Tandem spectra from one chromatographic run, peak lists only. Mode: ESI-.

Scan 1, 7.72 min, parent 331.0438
{"x": [74.019, 78.960, 96.003, 96.012, 96.963, 102.056, 115.001, 128.027, 132.033, 150.980, 155.045, 158.013, 158.048, 159.012, 167.108, 170.951, 174.969, 196.950, 214.956, 214.966, 241.002, 259.018],
 "I": [44, 999, 89, 133, 89, 44, 44, 44, 133, 312, 177, 44, 44, 133, 44, 44, 89, 44, 133, 44, 89, 773]}

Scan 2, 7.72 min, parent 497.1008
{"x": [78.962, 89.024, 100.008, 128.035, 131.029, 143.042, 146.035, 151.047, 175.017, 225.089, 257.061, 257.077, 269.078, 275.069, 300.044, 326.096, 344.100, 358.069, 376.080, 378.089, 384.991, 492.118],
 "I": [159, 159, 79, 318, 79, 238, 79, 79, 159, 159, 159, 159, 238, 238, 159, 454, 318, 238, 999, 318, 159, 159]}

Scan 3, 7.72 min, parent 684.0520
{"x": [78.960, 96.967, 211.002, 282.041, 300.053, 323.023, 341.992, 346.057, 364.978, 382.992, 444.947, 462.948, 532.018, 532.047, 550.033, 550.059, 568.086, 630.010, 648.029, 652.085, 666.030, 684.046],
 "I": [56, 56, 56, 56, 217, 111, 56, 56, 56, 424, 139, 111, 56, 56, 56, 56, 56, 139, 999, 163, 186, 249]}

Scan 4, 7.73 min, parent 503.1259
{"x": [78.961, 96.967, 180.989, 264.028, 282.038, 300.048, 342.051, 402.083, 485.111, 503.123],
 "I": [196, 280, 359, 105, 274, 574, 59, 260, 86, 999]}

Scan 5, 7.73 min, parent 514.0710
{"x": [78.957, 96.971, 128.037, 143.048, 146.049, 160.010, 175.019, 177.038, 179.046, 180.980, 199.003, 210.084, 226.080, 254.078, 264.028, 272.085, 282.041, 300.044, 304.063, 338.040, 402.091, 503.123],
 "I": [118, 158, 158, 278, 79, 118, 79, 79, 158, 118, 79, 79, 79, 197, 79, 999, 79, 519, 765, 118, 118, 297]}

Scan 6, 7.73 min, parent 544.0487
{"x": [78.962, 96.968, 171.982, 199.001, 241.013, 243.031, 272.087, 300.044, 320.978, 338.979],
 "I": [86, 175, 51, 178, 125, 86, 51, 999, 51, 51]}

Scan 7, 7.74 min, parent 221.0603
{"x": [78.952, 78.966, 120.015],
 "I": [500, 999, 500]}

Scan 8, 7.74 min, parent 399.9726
{"x": [78.958, 96.967, 164.902, 178.884, 180.906],
 "I": [175, 135, 54, 999, 40]}

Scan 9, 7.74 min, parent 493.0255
{"x": [78.961, 96.967, 150.978, 150.987, 168.986, 171.008, 210.998, 225.027, 226.015, 280.017, 300.044, 323.035],
 "I": [296, 199, 56, 56, 316, 56, 56, 56, 56, 56, 472, 999]}

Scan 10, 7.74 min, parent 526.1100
{"x": [78.962, 96.967, 96.972, 111.020, 119.036, 128.033, 143.043, 158.931, 160.006, 272.085, 282.034, 300.051, 304.061, 306.056, 306.073, 323.023, 338.053, 414.069, 414.089, 483.098, 524.442, 526.104],
 "I": [51, 103, 26, 51, 26, 26, 26, 26, 26, 103, 51, 103, 51, 51, 51, 128, 51, 103, 103, 141, 51, 999]}

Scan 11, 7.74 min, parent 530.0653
{"x": [78.960, 96.967, 198.999, 229.014, 300.051, 526.104],
 "I": [90, 165, 74, 109, 999, 50]}

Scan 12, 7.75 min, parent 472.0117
{"x": [78.961, 96.968, 199.001, 282.043, 300.048, 302.052, 324.001, 342.005],
 "I": [191, 266, 90, 42, 999, 42, 42, 53]}

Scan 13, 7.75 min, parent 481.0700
{"x": [78.961, 96.972, 100.008, 111.013, 134.049, 152.039, 160.004, 166.088, 180.036, 197.055, 199.005, 225.057, 253.051, 254.078, 271.070, 300.048, 300.061, 305.039, 306.078, 342.007, 444.956, 444.983],
 "I": [284, 284, 142, 71, 71, 71, 142, 71, 142, 142, 213, 284, 213, 142, 142, 999, 212, 142, 571, 213, 142, 213]}

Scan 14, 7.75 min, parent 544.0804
{"x": [78.956, 96.968, 198.997, 241.007, 300.051, 320.988],
 "I": [97, 148, 58, 261, 999, 58]}

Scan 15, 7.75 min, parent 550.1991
{"x": [78.960, 96.967, 112.038, 154.050, 198.997, 213.093, 213.107, 241.007, 243.029, 300.024, 300.041, 323.025, 333.134, 333.147, 368.112, 368.130, 412.147, 431.131, 488.145, 488.173, 532.174, 532.206],
 "I": [143, 143, 71, 71, 143, 214, 143, 143, 357, 143, 999, 214, 214, 214, 143, 143, 214, 214, 143, 214, 390, 356]}

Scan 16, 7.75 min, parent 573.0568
{"x": [78.961, 96.968, 271.997, 300.053, 313.045],
 "I": [84, 119, 334, 999, 68]}

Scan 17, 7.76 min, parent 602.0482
{"x": [78.961, 96.970, 199.003, 282.041, 300.048, 301.047, 323.015, 378.001],
 "I": [83, 144, 53, 40, 873, 999, 40, 69]}

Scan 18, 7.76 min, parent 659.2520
{"x": [96.968, 155.047, 198.999, 270.072, 300.048, 301.047, 302.043, 312.046, 313.035, 323.013, 323.035, 346.062, 352.148, 370.163, 377.990, 380.009, 387.192, 467.175, 623.201, 623.218, 641.237, 659.248],
 "I": [44, 44, 44, 44, 484, 348, 44, 44, 44, 44, 44, 44, 299, 174, 44, 44, 89, 999, 44, 44, 252, 285]}

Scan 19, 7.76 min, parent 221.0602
{"x": [59.014, 78.958, 120.007],
 "I": [500, 999, 500]}

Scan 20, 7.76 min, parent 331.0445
{"x": [78.957, 96.967, 99.053, 115.005, 143.053, 150.980, 159.011, 174.970, 214.956, 259.020],
 "I": [999, 63, 94, 94, 63, 63, 63, 63, 63, 426]}

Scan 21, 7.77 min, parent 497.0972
{"x": [78.958, 89.025, 96.967, 114.055, 128.032, 143.043, 145.091, 160.010, 180.995, 211.014, 259.020, 267.012, 269.073, 275.062, 286.055, 300.034, 323.025, 326.088, 344.097, 344.118, 376.086, 378.094],
 "I": [400, 200, 200, 200, 400, 200, 400, 200, 400, 400, 400, 400, 400, 400, 400, 400, 400, 400, 400, 999, 599, 599]}

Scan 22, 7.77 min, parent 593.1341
{"x": [78.960, 96.968, 199.003, 241.009, 259.016, 261.016, 282.031, 296.085, 300.058, 301.057, 308.078, 320.022, 320.050, 323.035, 338.992, 365.104, 383.113, 397.078, 415.091, 417.109, 418.094, 562.057],
 "I": [166, 276, 55, 411, 55, 55, 55, 55, 221, 55, 55, 166, 55, 111, 354, 221, 221, 111, 573, 999, 111, 111]}

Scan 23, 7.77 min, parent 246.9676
{"x": [41.998, 74.027, 78.962, 111.058, 125.082, 139.055, 150.987, 151.056, 169.066, 174.941, 174.957],
 "I": [113, 407, 999, 75, 75, 314, 151, 75, 75, 113, 113]}

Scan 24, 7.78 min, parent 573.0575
{"x": [78.961, 96.968, 194.023, 199.005, 226.023, 259.018, 271.997, 272.052, 282.041, 299.112, 300.051, 313.047, 323.033, 555.199],
 "I": [114, 649, 46, 91, 46, 114, 351, 46, 68, 46, 999, 114, 46, 68]}

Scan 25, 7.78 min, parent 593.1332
{"x": [78.956, 96.965, 128.032, 143.048, 177.030, 177.041, 185.054, 199.001, 236.065, 239.071, 259.018, 271.997, 293.048, 300.051, 365.114, 383.110, 397.092, 415.068, 415.099, 417.106, 573.087, 593.129],
 "I": [81, 81, 163, 81, 81, 81, 81, 163, 81, 81, 81, 407, 163, 776, 163, 163, 163, 163, 244, 999, 163, 405]}

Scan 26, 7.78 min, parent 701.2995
{"x": [78.957, 96.967, 128.030, 323.020, 328.032, 353.013, 383.190, 388.417, 395.050, 400.071, 401.016, 494.215, 512.209, 512.238, 650.012, 652.067, 652.095, 683.256, 683.311, 684.259, 684.300],
 "I": [200, 200, 200, 200, 200, 200, 400, 200, 200, 200, 400, 200, 400, 999, 200, 999, 400, 600, 799, 200, 200]}

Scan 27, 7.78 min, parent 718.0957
{"x": [78.962, 96.968, 150.977, 259.013, 300.036, 300.051, 337.039, 338.035, 346.047, 346.068, 346.125, 371.029, 389.038, 407.993, 417.126, 426.020, 498.046, 512.241, 598.149, 650.016, 701.309, 702.291],
 "I": [128, 128, 128, 64, 64, 64, 64, 64, 192, 64, 64, 999, 64, 128, 128, 192, 320, 64, 64, 64, 394, 128]}

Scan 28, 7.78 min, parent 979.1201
{"x": [260.023, 346.047, 371.032, 371.048, 498.042, 634.055, 634.080, 650.012, 650.045, 701.294, 718.089, 718.127, 749.028, 805.955, 805.995],
 "I": [201, 201, 602, 201, 201, 201, 201, 201, 201, 201, 999, 402, 201, 201, 201]}

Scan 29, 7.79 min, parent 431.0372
{"x": [59.013, 78.957, 96.970, 134.050, 158.927, 168.989, 174.980, 211.000, 259.018, 272.957, 282.964, 282.985, 300.041, 300.981, 328.040, 346.047, 408.010, 426.020, 427.022],
 "I": [75, 916, 722, 999, 602, 149, 75, 75, 187, 363, 187, 75, 75, 112, 374, 75, 389, 187, 75]}

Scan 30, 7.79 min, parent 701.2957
{"x": [78.957, 96.968, 259.020, 300.046, 347.035, 378.017, 383.201, 494.233, 512.212, 512.234, 512.273, 683.267, 683.282, 683.304],
 "I": [118, 589, 999, 236, 118, 118, 354, 118, 118, 236, 118, 118, 118, 471]}

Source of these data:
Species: Homo sapiens
Instrument: ABI Sciex 6600 TripleTOF
Strain: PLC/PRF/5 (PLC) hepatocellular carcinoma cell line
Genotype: wild type
Material: Cultured cells
This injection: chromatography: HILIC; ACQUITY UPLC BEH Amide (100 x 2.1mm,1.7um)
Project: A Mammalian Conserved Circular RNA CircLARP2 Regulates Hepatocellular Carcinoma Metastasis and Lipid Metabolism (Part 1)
